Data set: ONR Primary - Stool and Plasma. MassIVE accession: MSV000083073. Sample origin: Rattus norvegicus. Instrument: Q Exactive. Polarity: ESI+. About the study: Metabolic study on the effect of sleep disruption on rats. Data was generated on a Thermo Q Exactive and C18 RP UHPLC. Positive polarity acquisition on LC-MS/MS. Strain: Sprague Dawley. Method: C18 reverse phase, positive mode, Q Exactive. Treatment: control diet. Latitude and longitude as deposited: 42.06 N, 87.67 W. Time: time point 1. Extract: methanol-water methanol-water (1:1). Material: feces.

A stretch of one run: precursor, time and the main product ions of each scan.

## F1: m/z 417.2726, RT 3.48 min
strong (>30%): 417.276
medium (5-30%): 70.066 72.081 84.081 86.097 116.071 130.087 164.070 212.075 339.776 399.262
weak (<5%): 77.002 126.879

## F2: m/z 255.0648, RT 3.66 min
strong (>30%): 255.065
medium (5-30%): 84.081 182.096 227.180 228.103
weak (<5%): 84.960 95.086 105.070 134.097 140.945 159.117 185.133 199.076 210.093 231.061

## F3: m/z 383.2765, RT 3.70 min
strong (>30%): 301.154 383.277
medium (5-30%): 302.157
weak (<5%): 70.066 84.081 87.069 115.946 119.085 209.130 222.869 237.163 273.160

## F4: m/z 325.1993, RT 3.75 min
strong (>30%): 325.198
medium (5-30%): 67.055 70.066 81.070 84.081 95.086 133.102 166.085 203.257 229.806

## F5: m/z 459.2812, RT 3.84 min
strong (>30%): 459.283
medium (5-30%): 70.066 84.081 86.097 171.842 360.375 417.726

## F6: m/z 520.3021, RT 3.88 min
strong (>30%): 520.307
medium (5-30%): 84.081 86.097 122.057 456.310
weak (<5%): 68.039 95.086

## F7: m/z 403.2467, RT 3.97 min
strong (>30%): 403.246
medium (5-30%): 55.055 70.066 81.070 83.086 86.097 98.097 108.081 126.092 132.082 166.085 168.102 180.101 180.124 245.164 275.173 278.138 293.187 328.148 331.209 372.324 385.237

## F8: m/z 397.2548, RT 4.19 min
strong (>30%): 397.258
medium (5-30%): 72.082 95.086 109.102 133.101 159.117 161.133 211.146 253.191 272.128 379.296
weak (<5%): 81.071 97.065 150.136 169.101 173.132

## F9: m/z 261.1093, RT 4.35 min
strong (>30%): 261.108
medium (5-30%): 81.071 93.070 95.086 107.086 121.101 133.101 135.117 147.117 223.116 232.123 241.127
weak (<5%): 67.055 93.921 109.066 119.086 161.132 187.149 214.112 243.210

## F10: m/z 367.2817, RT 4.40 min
strong (>30%): 367.282
medium (5-30%): 84.081 93.070 95.086 267.173 268.182 349.217
weak (<5%): 85.088 218.829

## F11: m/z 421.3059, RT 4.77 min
strong (>30%): 421.304
medium (5-30%): 81.070 90.872 95.086 121.101 124.040 396.168

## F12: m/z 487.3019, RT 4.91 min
strong (>30%): 487.302
medium (5-30%): 80.948 81.070 86.097 95.086 107.086 126.138 133.101 149.097 149.133 161.133 171.117 173.133 213.163 232.136 328.153 425.303 463.230 464.242 469.297 481.246 482.248

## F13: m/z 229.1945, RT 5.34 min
strong (>30%): 229.195
medium (5-30%): 58.066 81.071 95.086 109.101 119.086 121.101 133.101 135.117 145.101 147.117 149.132 159.117 173.132 177.104 187.149
weak (<5%): 67.055 70.066 93.070 105.070 107.086 211.149

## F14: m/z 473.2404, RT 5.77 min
strong (>30%): 80.948
medium (5-30%): 82.945 435.246 437.262 473.238
weak (<5%): 95.086 159.117 177.164 187.147 409.309 436.253 449.254

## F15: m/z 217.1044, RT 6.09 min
strong (>30%): 217.104
medium (5-30%): 80.949 157.026

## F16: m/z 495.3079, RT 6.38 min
strong (>30%): 495.305
medium (5-30%): 50.040 79.088 88.872 104.063 106.076 131.948 180.031 427.282 477.295

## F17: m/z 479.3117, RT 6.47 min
strong (>30%): 479.313
medium (5-30%): 104.108 191.104 363.775 433.709

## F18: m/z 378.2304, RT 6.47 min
strong (>30%): 337.204 355.216
medium (5-30%): 319.193 338.207
weak (<5%): 254.278

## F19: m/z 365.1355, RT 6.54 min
strong (>30%): 365.136
medium (5-30%): 108.874 123.044

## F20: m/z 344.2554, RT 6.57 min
strong (>30%): 344.257
weak (<5%): 126.897 214.808 321.229 328.880

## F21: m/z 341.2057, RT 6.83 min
strong (>30%): 341.206
medium (5-30%): 67.055 81.070 85.090 95.086 105.070 107.086 109.102 121.101 123.117 124.120 161.132 229.161 295.061 322.260 323.271

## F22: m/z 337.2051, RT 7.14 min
strong (>30%): 337.204
medium (5-30%): 270.085 301.834
weak (<5%): 72.927

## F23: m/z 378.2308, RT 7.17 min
strong (>30%): 337.204 355.215
medium (5-30%): 356.218 373.225 378.231

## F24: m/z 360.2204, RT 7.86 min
strong (>30%): 319.194 337.205
medium (5-30%): 338.207 360.221
weak (<5%): 56.966 96.983 139.914 320.198 327.388

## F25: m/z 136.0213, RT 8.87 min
strong (>30%): 136.022
medium (5-30%): 94.900 95.061 109.076
weak (<5%): 91.054 93.071 107.086

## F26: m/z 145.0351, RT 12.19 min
strong (>30%): 122.019
medium (5-30%): 84.960 97.008 121.966
weak (<5%): 62.930 102.971 140.030 145.035

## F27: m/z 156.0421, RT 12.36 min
strong (>30%): 72.938 90.948 113.964 131.974 156.042
medium (5-30%): 74.097 108.959 114.966 115.965 130.062 132.976 133.975
weak (<5%): 73.938 74.938 126.956 141.960 149.985
